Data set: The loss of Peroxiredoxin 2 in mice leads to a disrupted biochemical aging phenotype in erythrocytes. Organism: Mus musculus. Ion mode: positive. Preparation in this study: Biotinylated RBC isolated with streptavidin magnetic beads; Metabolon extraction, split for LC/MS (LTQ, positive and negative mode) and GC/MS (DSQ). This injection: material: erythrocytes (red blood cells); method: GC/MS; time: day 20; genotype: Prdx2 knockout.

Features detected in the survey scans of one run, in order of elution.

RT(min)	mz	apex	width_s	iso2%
15.02	197.2	8.6e4	5	-
15.02	313.2	6.3e4	3	-
15.03	268.0	8.2e4	2	-
15.03	329.1	6.7e4	2	-
15.03	250.2	6.6e4	1	-
15.03	97.1	6.9e4	3	-
15.03	311.0	6.5e4	2	-
15.03	121.0	7.1e4	1	-
15.04	72.2	2.6e5	11	-
15.04	205.0	2.4e5	9	-
15.04	266.4	9.6e4	2	-
15.04	340.3	1.0e5	2	-
15.04	489.3	8.4e4	1	-
15.04	71.4	7.4e4	3	-
15.05	132.8	2.1e5	3	-
15.05	295.2	7.6e4	4	-
15.05	279.8	6.7e4	6	-
15.05	430.1	1.0e5	3	-
15.05	59.1	1.0e5	1	-
15.06	146.2	8.8e4	3	-
15.06	220.2	8.3e4	2	-
15.06	284.5	7.3e4	1	-
15.06	202.5	6.8e4	1	-
15.06	145.4	6.7e4	3	-
15.06	195.2	8.9e4	1	-
15.07	315.1	7.3e4	1	-
15.07	114.9	7.2e4	2	-
15.07	293.2	6.7e4	1	-
15.08	119.0	1.0e5	3	-
15.08	189.9	7.0e4	3	-
15.08	253.1	6.8e4	6	-
15.08	313.2	6.8e4	2	-
15.08	204.4	1.2e5	2	-
15.08	220.3	7.1e4	2	-
15.08	223.1	7.1e4	1	-
15.09	326.1	1.4e5	4	-
15.09	329.1	7.9e4	1	-
15.09	121.2	6.3e4	3	-
15.10	328.1	8.7e4	1	-
15.10	339.3	6.5e4	2	-
15.10	125.1	6.5e4	3	-
15.11	342.4	9.8e4	2	-
15.11	414.7	7.5e4	2	-
15.11	103.0	8.1e4	3	-
15.11	357.2	7.1e4	1	-
15.11	279.1	6.4e4	2	-
15.11	89.4	6.3e4	1	-
15.11	280.0	1.2e5	2	-
15.12	205.5	1.8e5	3	-
15.12	96.9	7.5e4	3	-
15.13	59.1	1.0e5	3	-
15.13	165.2	7.4e4	1	-
15.13	95.3	1.0e5	3	-
15.13	190.3	8.5e4	1	-
15.13	328.0	7.1e4	2	-
15.14	280.4	1.9e5	6	-
15.14	146.2	8.9e4	3	-
15.14	339.1	8.4e4	1	-
15.14	279.4	8.4e4	3	-
15.15	356.1	8.6e4	4	-
15.16	401.2	1.0e5	1	-
15.16	220.4	6.8e4	1	-
15.16	69.0	7.1e4	4	-
15.17	96.9	8.4e4	1	-
15.17	179.2	8.0e4	1	-
15.17	329.2	6.5e4	2	-
15.17	343.1	1.7e5	6	-
15.17	415.2	1.2e5	6	-
15.17	328.0	7.3e4	2	-
15.18	399.1	6.8e4	1	-
15.18	340.1	1.1e5	3	-
15.18	104.9	7.0e4	2	-
15.18	203.4	8.3e4	1	-
15.18	55.1	8.0e4	2	-
15.18	250.4	7.1e4	3	-
15.19	269.2	8.7e4	3	-
15.19	431.2	7.9e4	3	-
15.19	177.1	1.6e5	5	-
15.19	93.2	7.8e4	2	-
15.20	324.4	1.0e5	2	-
15.20	204.0	8.3e4	5	-
15.20	430.3	9.1e4	3	-
15.20	253.1	8.3e4	2	-
15.22	324.9	1.7e5	2	-
15.22	338.9	1.1e5	1	-
15.23	219.1	1.0e5	3	-
15.23	279.3	7.6e4	5	-
15.23	190.6	1.4e5	2	-
15.23	197.2	8.1e4	4	-
15.23	429.9	1.2e5	3	-
15.23	356.2	1.2e5	2	-
15.23	204.3	8.9e4	4	-
15.23	210.2	8.4e4	2	-
15.23	93.1	7.5e4	3	-
15.23	489.3	6.5e4	1	-
15.24	340.6	2.9e5	2	-
15.24	129.1	7.0e4	2	-
15.24	195.1	6.3e4	7	-
15.25	339.3	7.7e4	3	-
15.25	284.9	6.3e4	1	-
